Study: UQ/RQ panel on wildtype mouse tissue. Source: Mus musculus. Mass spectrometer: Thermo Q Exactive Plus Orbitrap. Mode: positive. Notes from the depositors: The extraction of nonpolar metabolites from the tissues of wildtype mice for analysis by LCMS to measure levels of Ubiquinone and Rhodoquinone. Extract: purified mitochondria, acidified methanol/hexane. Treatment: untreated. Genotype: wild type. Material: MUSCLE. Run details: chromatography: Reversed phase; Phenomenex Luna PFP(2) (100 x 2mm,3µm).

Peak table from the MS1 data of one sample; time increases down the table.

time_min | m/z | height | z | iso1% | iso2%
0.51 | 926.355 | 4.5e4 | - | - | -
0.51 | 934.844 | 4.3e4 | - | - | -
0.51 | 938.369 | 4.0e4 | 2 | 83 | -
0.51 | 983.868 | 3.1e4 | - | - | -
0.51 | 786.276 | 2.4e4 | - | - | -
0.51 | 688.764 | 1.9e4 | - | - | -
0.51 | 735.173 | 1.7e4 | - | - | -
0.51 | 728.283 | 4.4e4 | 2 | 66 | -
0.51 | 974.961 | 4.1e4 | - | - | -
0.51 | 704.245 | 3.6e4 | 2 | 49 | -
0.51 | 975.051 | 3.3e4 | - | - | -
0.51 | 698.312 | 2.9e4 | - | - | -
0.51 | 744.266 | 2.9e4 | - | - | -
0.51 | 715.800 | 2.8e4 | - | - | -
0.51 | 732.328 | 2.6e4 | - | - | -
0.51 | 807.808 | 2.5e4 | 2 | 136 | -
0.51 | 916.874 | 2.5e4 | - | - | -
0.51 | 829.297 | 2.4e4 | - | - | -
0.51 | 858.321 | 2.3e4 | - | - | -
0.51 | 764.539 | 2.1e4 | - | - | -
0.51 | 995.345 | 2.0e4 | - | - | -
0.51 | 796.322 | 1.9e4 | - | - | -
0.51 | 987.628 | 1.8e4 | - | - | -
0.52 | 966.883 | 4.5e4 | 2 | 137 | -
0.52 | 975.805 | 4.4e4 | - | - | -
0.52 | 855.823 | 3.2e4 | - | - | -
0.52 | 975.940 | 2.6e4 | - | - | -
0.52 | 675.226 | 2.3e4 | 2 | 88 | -
0.52 | 897.851 | 2.3e4 | 2 | 111 | -
0.52 | 622.216 | 2.3e4 | 2 | 79 | -
0.52 | 769.516 | 2.0e4 | - | - | -
0.52 | 609.736 | 1.7e4 | - | - | -
0.52 | 752.550 | 1.6e4 | - | - | -
0.52 | 763.261 | 1.4e4 | - | - | -
0.52 | 614.081 | 1.2e4 | - | - | -
0.52 | 764.217 | 4.0e4 | - | - | -
0.52 | 983.377 | 3.5e4 | - | - | -
0.52 | 862.312 | 3.4e4 | - | - | -
0.52 | 984.365 | 2.6e4 | - | - | -
0.52 | 981.863 | 1.9e4 | - | - | -
0.52 | 678.474 | 1.7e4 | - | - | -
0.52 | 748.524 | 1.6e4 | - | - | -
0.52 | 745.267 | 4.4e4 | 2 | 50 | -
0.52 | 735.568 | 3.9e4 | - | - | -
0.52 | 718.174 | 1.3e4 | - | - | -
0.52 | 972.685 | 1.3e4 | - | - | -
0.52 | 777.216 | 4.6e4 | - | - | -
0.53 | 612.182 | 1.6e4 | - | - | -
0.53 | 900.743 | 3.0e4 | - | - | -
0.53 | 719.173 | 1.8e4 | - | - | -
0.53 | 859.121 | 4.4e4 | 1 | 35 | 77
0.53 | 815.693 | 3.5e4 | - | - | -
0.53 | 687.241 | 3.4e4 | - | - | -
0.53 | 748.276 | 2.6e4 | 2 | 64 | -
0.53 | 832.588 | 1.6e4 | - | - | -
0.53 | 684.193 | 4.4e4 | - | - | -
0.53 | 845.140 | 3.7e4 | 1 | 50 | 55
0.53 | 836.533 | 2.8e4 | - | - | -
0.53 | 807.166 | 2.7e4 | - | - | -
0.53 | 783.248 | 2.1e4 | - | - | -
0.53 | 863.117 | 2.0e4 | - | - | -
0.53 | 747.100 | 1.8e4 | - | - | -
0.53 | 915.302 | 1.8e4 | - | - | -
0.53 | 865.123 | 1.8e4 | - | - | -
0.53 | 809.173 | 1.3e4 | - | - | -
0.53 | 886.760 | 1.2e4 | - | - | -
0.54 | 813.189 | 3.9e4 | 1 | 34 | -
0.54 | 766.264 | 3.2e4 | - | - | -
0.54 | 831.172 | 2.6e4 | - | - | -
0.54 | 611.188 | 3.6e4 | - | - | -
0.54 | 843.145 | 3.4e4 | - | - | -
0.54 | 849.158 | 3.0e4 | - | - | -
0.54 | 863.288 | 2.8e4 | - | - | -
0.54 | 782.253 | 2.5e4 | - | - | -
0.54 | 747.248 | 1.2e4 | - | - | -
0.54 | 766.259 | 2.9e4 | - | - | -
0.54 | 629.203 | 2.6e4 | - | - | -
0.54 | 851.159 | 2.2e4 | - | - | -
0.54 | 695.096 | 4.5e4 | 1 | 41 | 37
0.54 | 611.065 | 2.9e4 | 1 | 23 | 65
0.54 | 689.217 | 1.9e4 | - | - | -
0.54 | 707.222 | 1.9e4 | - | - | -
0.54 | 678.981 | 1.7e4 | - | - | -
0.54 | 867.129 | 1.7e4 | 1 | 44 | -
0.54 | 699.190 | 1.4e4 | - | - | -
0.54 | 873.142 | 1.4e4 | - | - | -
0.54 | 680.979 | 1.3e4 | - | - | -
0.54 | 871.140 | 1.3e4 | - | - | -
0.55 | 803.231 | 4.1e4 | - | - | -
0.55 | 657.138 | 1.7e4 | - | - | -
0.55 | 694.094 | 1.6e4 | - | - | -
0.55 | 832.249 | 1.8e4 | - | - | -
0.55 | 627.175 | 1.7e4 | - | - | -
0.55 | 684.286 | 2.7e4 | - | - | -
0.55 | 630.222 | 2.2e4 | 1 | 27 | -
0.63 | 784.580 | 1.4e4 | - | - | -
0.63 | 794.570 | 1.3e4 | - | - | -
0.63 | 723.512 | 1.3e4 | - | - | -
0.64 | 812.518 | 1.8e4 | - | - | -
0.65 | 758.571 | 2.8e4 | - | - | -
0.65 | 837.542 | 1.6e4 | - | - | -
0.65 | 752.529 | 1.4e4 | 1 | 36 | -
0.66 | 616.464 | 1.8e4 | - | - | -
0.67 | 748.526 | 1.3e4 | - | - | -
0.68 | 746.580 | 1.3e4 | - | - | -
0.68 | 810.590 | 1.7e4 | - | - | -
0.68 | 763.609 | 1.3e4 | - | - | -
0.69 | 832.590 | 1.3e4 | - | - | -
0.69 | 784.525 | 3.6e4 | 1 | 54 | -
0.70 | 685.314 | 3.3e4 | 1 | 34 | -
0.70 | 868.591 | 1.2e4 | - | - | -
0.70 | 671.326 | 2.8e4 | - | - | -
0.70 | 737.262 | 1.3e4 | - | - | -
0.70 | 701.289 | 3.0e4 | 1 | 27 | 24
0.70 | 623.367 | 1.6e4 | 1 | 39 | -
0.70 | 816.711 | 1.3e4 | 1 | 38 | -
0.70 | 616.187 | 2.2e4 | 1 | 43 | 32
0.71 | 761.219 | 1.5e4 | - | - | -
0.71 | 810.583 | 1.8e4 | - | - | -
0.72 | 764.537 | 2.6e4 | 1 | 57 | -
0.72 | 771.514 | 1.3e4 | - | - | -
0.75 | 720.564 | 1.3e4 | 1 | 38 | -
0.75 | 746.590 | 1.2e4 | - | - | -
0.75 | 763.612 | 1.4e4 | - | - | -
0.79 | 959.611 | 2.0e4 | 1 | 50 | -
0.79 | 748.525 | 1.5e4 | - | - | -
0.79 | 814.531 | 1.5e4 | - | - | -
0.79 | 816.710 | 1.4e4 | - | - | -
0.80 | 752.530 | 1.3e4 | - | - | -
0.81 | 748.520 | 1.4e4 | - | - | -
0.81 | 612.181 | 1.3e4 | - | - | -
0.83 | 685.205 | 3.1e4 | - | - | -
0.83 | 763.607 | 1.5e4 | - | - | -
0.84 | 748.533 | 1.3e4 | - | - | -
0.84 | 814.542 | 1.6e4 | - | - | -
0.84 | 790.556 | 4.3e4 | 1 | 50 | -
0.84 | 605.549 | 2.4e4 | - | - | -
0.84 | 627.537 | 2.3e4 | - | - | -
0.85 | 840.568 | 2.2e4 | - | - | -
0.85 | 746.580 | 1.5e4 | - | - | -
0.86 | 748.518 | 1.4e4 | - | - | -
0.88 | 723.512 | 1.3e4 | - | - | -
0.88 | 929.776 | 1.9e4 | - | - | -
0.88 | 686.202 | 2.9e4 | - | - | -
0.89 | 791.448 | 3.9e4 | - | - | -
0.89 | 619.517 | 3.0e4 | 1 | 43 | -
0.89 | 839.582 | 1.7e4 | - | - | -
0.89 | 666.454 | 1.2e4 | - | - | -
0.89 | 768.163 | 2.6e4 | - | - | -
0.89 | 768.994 | 1.7e4 | - | - | -
0.89 | 816.701 | 1.5e4 | - | - | -
0.89 | 855.563 | 1.5e4 | 1 | 65 | -
0.89 | 851.618 | 1.3e4 | - | - | -
0.89 | 812.543 | 3.0e4 | - | - | -
0.89 | 768.912 | 2.8e4 | - | - | -
0.89 | 840.574 | 2.2e4 | - | - | -
0.89 | 751.793 | 2.1e4 | - | - | -
0.89 | 623.321 | 1.8e4 | - | - | -
0.89 | 901.746 | 1.6e4 | - | - | -
0.89 | 954.788 | 1.5e4 | - | - | -
0.89 | 773.200 | 1.5e4 | - | - | -
0.89 | 748.533 | 1.4e4 | - | - | -
0.89 | 838.571 | 3.3e4 | - | - | -
0.89 | 603.535 | 1.6e4 | - | - | -
0.89 | 813.530 | 1.5e4 | - | - | -
0.89 | 628.517 | 1.5e4 | - | - | -
0.89 | 850.613 | 1.3e4 | - | - | -
0.90 | 647.545 | 1.2e4 | - | - | -
0.90 | 610.185 | 2.8e4 | - | - | -
0.90 | 832.592 | 1.4e4 | - | - | -
0.90 | 746.576 | 1.4e4 | - | - | -
0.91 | 786.612 | 2.1e4 | - | - | -
0.92 | 759.223 | 2.9e4 | - | - | -
0.92 | 790.578 | 3.7e4 | 1 | 53 | -
0.92 | 765.545 | 1.5e4 | - | - | -
0.92 | 814.538 | 2.1e4 | - | - | -
0.93 | 748.518 | 1.3e4 | - | - | -
0.93 | 904.590 | 1.3e4 | - | - | -
0.93 | 789.614 | 1.7e4 | - | - | -
0.93 | 750.539 | 2.0e4 | - | - | -
0.93 | 611.185 | 1.6e4 | - | - | -
0.95 | 820.606 | 1.9e4 | 1 | 50 | -
0.97 | 751.536 | 1.3e4 | - | - | -
0.97 | 776.571 | 3.1e4 | 1 | 47 | 28
0.98 | 816.706 | 1.5e4 | - | - | -
0.98 | 748.529 | 1.3e4 | - | - | -
0.99 | 720.561 | 1.5e4 | - | - | -
1.00 | 687.200 | 1.5e4 | - | - | -
1.01 | 733.553 | 2.3e4 | - | - | -
1.01 | 846.619 | 1.7e4 | - | - | -
1.03 | 812.516 | 2.3e4 | - | - | -
1.03 | 722.503 | 2.0e4 | - | - | -
1.04 | 810.590 | 1.9e4 | - | - | -
1.05 | 752.529 | 1.5e4 | - | - | -
1.05 | 645.498 | 3.6e4 | - | - | -
1.06 | 814.539 | 2.2e4 | - | - | -
1.06 | 748.517 | 1.4e4 | - | - | -
1.07 | 773.496 | 1.4e4 | - | - | -
1.07 | 752.533 | 1.3e4 | - | - | -
1.09 | 837.541 | 2.0e4 | - | - | -
